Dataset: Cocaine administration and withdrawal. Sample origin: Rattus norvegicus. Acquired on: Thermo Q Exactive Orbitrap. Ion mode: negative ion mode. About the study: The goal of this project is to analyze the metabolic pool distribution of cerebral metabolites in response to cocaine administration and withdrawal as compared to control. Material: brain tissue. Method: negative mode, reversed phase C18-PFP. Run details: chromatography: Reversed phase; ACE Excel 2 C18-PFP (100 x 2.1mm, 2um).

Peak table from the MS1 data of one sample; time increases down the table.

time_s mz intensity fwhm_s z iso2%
345 575.3 1.2e4 3 - -
345 656.4 9.5e3 9 - -
345 782.2 5.7e3 4 - -
345 336.4 3.9e4 4 1 -
345 658.6 2.4e4 7 - -
345 617.3 1.7e4 4 - -
345 588.3 1.7e4 3 - -
345 633.9 1.5e4 8 - -
345 709.6 1.3e4 9 - -
345 379.6 1.2e4 2 - -
345 701.7 1.0e4 3 - -
345 704.6 9.9e3 2 - -
345 348.4 8.8e3 2 - -
345 670.1 7.8e3 3 - -
346 964.4 2.1e4 4 - -
346 687.7 2.1e4 3 - -
346 683.8 1.5e4 5 1 -
346 710.8 1.1e4 3 - -
346 577.8 1.1e4 6 - -
346 396.4 9.8e3 3 - -
346 795.3 7.7e3 4 - -
346 677.5 7.6e3 6 - -
346 457.3 6.5e3 4 - -
346 487.3 5.9e3 6 - -
346 227.2 2.0e4 22 - -
346 797.1 1.9e4 7 - -
346 929.1 1.7e4 3 - -
346 582.6 1.5e4 7 - -
346 810.2 1.4e4 3 - -
346 899.6 1.2e4 3 - -
346 960.2 1.2e4 12 - -
346 986.0 1.1e4 8 - -
346 466.5 1.1e4 3 1 -
346 498.6 1.0e4 3 - -
346 912.5 9.3e3 6 - -
346 846.5 7.9e3 4 - -
346 971.2 7.7e3 6 - -
346 967.6 6.3e3 5 - -
347 881.4 2.9e4 8 1 -
347 964.9 1.7e4 6 - -
347 674.6 1.7e4 4 - -
347 496.4 1.6e4 3 - -
347 926.3 1.4e4 6 - -
347 807.0 1.2e4 6 - -
347 350.5 1.0e4 2 - -
347 842.4 8.1e3 4 - -
347 318.7 8.0e3 4 - -
347 825.7 7.3e3 3 - -
347 549.7 7.1e3 7 - -
347 947.8 6.8e3 2 - -
347 713.4 6.6e3 3 - -
347 918.1 2.5e4 5 - -
347 323.4 2.3e4 3 1 -
347 917.2 2.2e4 7 - -
347 637.5 1.4e4 2 - -
347 663.6 1.2e4 3 - -
347 555.6 1.0e4 3 - -
347 911.3 1.0e4 3 - -
347 679.6 9.5e3 3 - -
347 950.9 8.8e3 4 - -
347 804.6 8.7e3 3 - -
347 355.1 8.5e3 2 - -
347 972.3 8.3e3 7 - -
347 406.5 3.7e4 4 - -
347 837.2 3.3e4 3 - -
347 501.4 2.3e4 2 - -
347 417.5 2.1e4 5 - -
347 601.5 2.0e4 2 1 -
347 920.5 1.7e4 10 1 -
347 563.6 1.7e4 3 - -
347 939.3 1.7e4 4 - -
347 492.4 1.6e4 2 - -
347 845.6 1.2e4 3 - -
347 966.5 1.1e4 3 - -
347 969.1 1.1e4 2 - -
347 942.3 9.9e3 6 - -
347 808.5 9.8e3 10 - -
347 676.3 9.6e3 3 - -
347 433.4 9.6e3 2 - -
347 353.4 9.1e3 5 - -
347 762.8 8.6e3 11 - -
347 908.4 7.9e3 4 - -
347 550.5 7.4e3 7 - -
347 307.4 7.1e3 3 - -
347 306.3 6.8e3 20 - -
347 738.6 6.7e3 6 - -
347 751.6 6.2e3 11 - -
347 613.2 6.0e3 4 - -
347 257.3 6.0e3 6 - -
347 272.4 5.8e3 4 - -
348 459.4 3.8e4 4 1 -
348 608.8 2.3e4 8 - -
348 744.6 2.2e4 6 - -
348 919.4 1.7e4 3 - -
348 239.2 1.6e4 2 - -
348 878.8 1.5e4 4 - -
348 633.6 1.4e4 6 - -
348 927.1 1.3e4 5 - -
348 884.3 1.3e4 4 - -
348 171.1 1.3e4 14 - -
348 897.0 1.2e4 8 - -
348 895.2 1.2e4 3 - -
348 982.6 1.1e4 9 1 -
348 493.4 1.0e4 3 - -
348 383.4 1.0e4 3 - -
348 677.1 9.8e3 4 - -
348 405.4 9.8e3 6 - -
348 373.3 8.7e3 5 - -
348 437.5 7.0e3 11 - -
348 328.3 7.0e3 6 - -
348 499.4 6.6e3 5 - -
348 834.5 3.2e4 11 - -
348 944.4 2.2e4 4 1 -
348 924.2 2.2e4 3 1 -
348 940.1 2.1e4 4 - -
348 818.2 1.8e4 11 - -
348 965.8 1.8e4 3 1 -
348 356.9 1.4e4 3 - -
348 352.5 1.4e4 2 - -
348 806.2 1.1e4 5 - -
348 662.9 9.2e3 4 - -
348 732.1 8.9e3 5 - -
348 988.1 8.7e3 5 - -
348 440.5 7.0e3 7 - -
349 901.3 3.7e4 12 - -
349 773.7 2.9e4 11 - -
349 398.9 1.5e4 5 - -
349 922.4 1.4e4 4 - -
349 700.6 1.3e4 6 - -
349 851.4 9.3e3 3 - -
349 935.2 8.8e3 2 - -
349 951.3 8.1e3 5 - -
349 992.3 8.1e3 3 - -
349 271.2 7.8e3 3 - -
349 287.2 7.0e3 9 - -
349 812.5 6.9e3 7 - -
349 506.2 6.5e3 4 - -
349 504.6 5.9e3 7 - -
349 481.6 5.8e3 5 - -
349 821.3 4.0e4 19 1 -
349 858.8 2.8e4 1 - -
349 910.4 9.8e3 6 - -
349 159.0 8.8e3 6 - -
349 880.6 8.5e3 5 - -
349 722.5 6.9e3 9 - -
349 361.4 6.8e3 3 - -
349 865.2 6.5e3 6 - -
350 631.1 3.8e4 2 - -
350 930.3 2.4e4 6 - -
350 790.6 1.8e4 16 - -
350 857.3 1.6e4 9 - -
350 954.3 1.5e4 7 - -
350 886.6 1.2e4 6 - -
350 912.1 1.2e4 3 - -
350 326.6 1.1e4 6 - -
350 953.2 1.1e4 5 - -
350 853.8 9.7e3 3 - -
350 997.7 9.2e3 5 - -
350 697.3 8.8e3 3 - -
350 581.7 8.7e3 4 - -
350 712.9 7.5e3 3 - -
350 721.0 7.2e3 4 - -
350 995.1 7.1e3 3 - -
350 662.3 6.8e3 3 - -
350 678.4 5.8e3 4 - -
350 819.6 3.4e4 10 - -
350 382.9 2.9e4 3 1 -
350 349.6 2.1e4 3 - -
350 636.0 1.8e4 3 - -
350 630.1 1.7e4 3 - -
350 397.1 1.7e4 2 - -
350 857.6 1.7e4 3 - -
350 906.4 1.5e4 6 - -
350 643.9 1.4e4 3 - -
350 228.4 1.3e4 7 - -
350 183.1 9.9e3 3 - -
350 606.6 9.2e3 7 - -
350 996.8 8.2e3 3 - -
350 665.3 7.7e3 4 - -
350 151.1 7.3e3 7 - -
350 378.4 6.8e3 3 - -
350 300.4 6.1e3 3 - -
350 158.2 6.0e3 20 - -
350 291.2 4.0e4 2 1 -
350 878.4 2.8e4 3 - -
350 836.2 2.1e4 4 - -
350 273.1 1.8e4 3 1 27
350 916.2 1.7e4 8 - -
350 974.0 1.3e4 6 - -
350 782.8 1.0e4 2 - -
350 851.1 1.0e4 2 - -
350 962.3 1.0e4 6 - -
350 379.4 9.8e3 2 - -
350 830.2 9.6e3 2 - -
350 628.8 9.0e3 6 - -
350 807.5 8.9e3 6 - -
350 704.1 8.7e3 6 - -
350 605.3 7.9e3 2 - -
350 746.5 6.7e3 5 - -
350 755.8 6.4e3 5 - -
350 372.0 6.2e3 3 - -
351 393.8 3.1e4 3 - -
351 693.5 2.9e4 7 - -
351 786.5 2.6e4 8 - -
351 673.7 2.4e4 15 - -
351 556.1 2.1e4 2 - -
351 955.9 1.9e4 3 - -
351 368.5 1.5e4 2 - -
351 619.2 1.4e4 4 - -
351 610.2 1.3e4 4 1 -
351 788.5 1.2e4 5 - -
351 940.6 1.2e4 3 - -
351 443.4 1.2e4 3 - -
351 841.3 1.0e4 3 - -
351 933.7 1.0e4 7 1 -
351 373.3 9.2e3 3 - -
351 867.3 8.5e3 6 - -
351 708.7 8.0e3 5 - -
351 900.6 2.2e4 9 - -
351 570.1 1.8e4 3 1 -
351 314.3 1.7e4 5 - -
351 703.5 1.4e4 5 - -
351 946.3 1.3e4 5 1 -
351 145.0 1.1e4 12 - -
351 439.5 6.8e3 4 - -
351 994.5 5.9e3 3 - -
352 929.3 1.3e4 2 - -
352 794.3 1.2e4 5 - -
352 828.6 1.2e4 3 - -
352 341.3 1.1e4 4 - -
352 650.8 9.9e3 7 - -
352 398.3 9.7e3 5 - -
352 936.2 9.0e3 5 - -
352 705.6 8.9e3 4 - -
352 747.4 7.5e3 4 - -
352 249.2 6.3e3 5 - -
352 636.9 6.2e3 10 - -
352 776.6 6.1e3 7 - -
352 544.0 5.8e3 3 - -
352 871.6 1.9e4 9 - -
352 685.5 1.6e4 10 - -
352 507.5 1.4e4 3 - -
352 957.6 1.2e4 11 - -
352 704.8 1.2e4 3 - -
352 885.4 1.1e4 7 - -
352 917.6 1.1e4 4 - -
352 671.2 1.1e4 2 - -
352 498.8 9.3e3 8 - -
352 406.4 8.4e3 6 - -
352 992.0 8.0e3 4 - -
352 998.8 6.9e3 4 - -
352 438.6 6.2e3 2 - -
353 901.5 3.5e4 11 - -
353 925.9 2.1e4 6 1 -
353 864.4 2.0e4 4 - -
353 882.7 1.9e4 3 - -
353 896.6 1.7e4 12 - -
353 356.6 1.6e4 2 - -
353 375.0 8.4e3 5 - -
353 784.8 8.1e3 4 - -
353 727.3 7.1e3 7 - -
353 989.4 6.0e3 7 - -
353 517.5 3.3e4 36 - -
353 924.1 2.7e4 6 - -
353 905.3 2.6e4 9 - -
353 656.9 2.1e4 6 - -
353 623.7 1.5e4 4 - -
353 787.6 1.4e4 6 - -
353 751.9 9.9e3 3 - -
353 853.5 9.3e3 6 - -
353 779.5 8.4e3 3 - -
353 846.6 8.4e3 5 - -
353 739.4 7.8e3 5 - -
353 643.5 7.7e3 3 - -
353 983.5 7.4e3 4 - -
353 823.2 6.8e3 3 - -
353 480.6 6.5e3 5 - -
353 699.9 5.8e3 3 - -
353 630.8 3.9e4 8 - -
353 937.8 2.0e4 4 - -
353 714.7 1.8e4 7 - -
353 985.4 1.6e4 3 - -
353 951.7 1.4e4 6 - -
353 972.9 1.3e4 4 - -
353 429.0 9.6e3 8 - -
353 764.6 8.6e3 3 - -
353 355.4 8.0e3 2 - -
353 847.5 7.5e3 3 - -
354 903.3 2.9e4 27 - -
354 835.2 2.7e4 14 - -
354 938.7 2.1e4 8 - -
354 682.5 1.6e4 4 - -
354 606.1 1.5e4 3 - -
354 915.5 1.4e4 3 - -
354 913.6 1.4e4 6 - -
354 967.5 1.1e4 4 - -
354 980.0 1.1e4 2 - -
354 945.9 1.1e4 5 - -
354 852.0 1.1e4 4 - -
354 677.5 8.9e3 11 - -
354 840.3 8.6e3 6 - -
354 984.4 8.4e3 4 - -
354 680.5 7.8e3 3 - -
354 909.0 7.7e3 9 1 -
354 621.2 7.5e3 12 - -
354 511.6 6.6e3 2 - -
354 578.8 5.8e3 8 - -
354 370.3 2.3e4 4 - -
354 906.0 2.2e4 3 - -
354 900.1 2.1e4 4 - -
354 912.1 1.5e4 8 - -
354 736.2 1.4e4 5 - -
354 689.5 1.2e4 13 - -
354 804.6 1.1e4 5 - -
354 250.8 1.0e4 6 - -
354 619.7 9.4e3 3 - -
354 709.0 9.0e3 3 - -
354 879.7 8.3e3 8 - -
354 713.7 8.3e3 8 - -
354 748.8 7.6e3 8 - -
354 960.8 6.3e3 9 - -
354 135.0 6.0e3 9 - -
354 600.7 5.9e3 7 - -
355 882.9 2.7e4 3 1 -
355 369.6 2.3e4 2 - -
355 715.7 1.8e4 7 1 -
355 596.5 1.4e4 4 - -
355 894.1 1.1e4 5 - -
355 910.7 9.9e3 4 - -
355 697.0 9.9e3 4 - -
355 756.8 9.8e3 6 - -
355 466.3 9.8e3 2 - -
355 870.8 8.1e3 7 - -
355 986.6 8.0e3 4 - -
355 462.4 7.7e3 3 - -
355 818.3 6.9e3 4 - -
355 691.6 6.5e3 4 - -
355 771.6 6.5e3 11 - -
355 595.9 4.0e4 3 - -
355 863.3 3.6e4 8 - -
355 903.6 3.1e4 6 - -
355 904.7 2.9e4 3 - -
355 872.8 1.8e4 3 - -
355 377.2 1.7e4 3 - -
355 921.7 1.4e4 6 - -
355 851.3 1.2e4 6 - -
355 665.8 1.1e4 2 - -
355 968.3 1.1e4 4 - -
355 828.0 1.1e4 4 - -
355 868.3 1.0e4 4 - -
355 721.8 9.5e3 5 - -
355 669.6 8.7e3 9 - -
355 652.5 8.6e3 4 - -
355 977.3 8.3e3 2 - -
355 841.8 8.0e3 3 - -
355 830.4 7.9e3 5 - -
355 699.4 7.9e3 10 - -
355 679.6 7.2e3 4 - -
355 707.6 7.2e3 4 - -
355 775.7 6.7e3 5 - -
355 751.0 6.5e3 9 - -
355 138.1 6.4e3 9 - -
355 951.2 6.1e3 3 - -
355 778.6 5.8e3 3 - -
356 337.3 3.6e4 3 1 -
356 892.3 1.4e4 7 - -
356 857.7 1.3e4 5 - -
356 213.2 1.2e4 11 - -
356 735.6 1.2e4 12 - -
356 672.0 7.9e3 4 - -
356 603.4 7.1e3 2 - -
356 383.3 6.7e3 4 - -
356 576.8 6.6e3 4 - -
356 421.7 6.0e3 6 - -
356 924.9 1.7e4 6 - -
356 629.3 1.2e4 4 - -
356 668.7 1.0e4 5 - -
356 923.7 9.7e3 3 - -
356 948.5 7.2e3 7 - -
356 448.5 6.5e3 5 - -
356 767.7 5.8e3 9 - -
356 674.8 2.6e4 9 - -
356 577.8 2.2e4 2 - -
356 822.3 1.5e4 15 - -
356 829.5 1.4e4 8 - -
356 864.3 1.4e4 4 1 -
356 241.3 1.3e4 2 - -
356 670.6 1.2e4 5 - -
356 805.5 1.1e4 2 - -
356 627.4 1.1e4 11 - -
356 817.8 1.1e4 5 - -
356 607.7 8.4e3 4 - -
356 678.8 8.3e3 8 - -
356 994.6 7.1e3 8 - -
356 869.4 6.9e3 5 - -
356 941.1 6.3e3 5 - -
357 675.6 2.4e4 15 - -
357 433.1 2.2e4 2 - -
357 609.0 2.1e4 10 1 -
357 89.0 1.8e4 54 - -
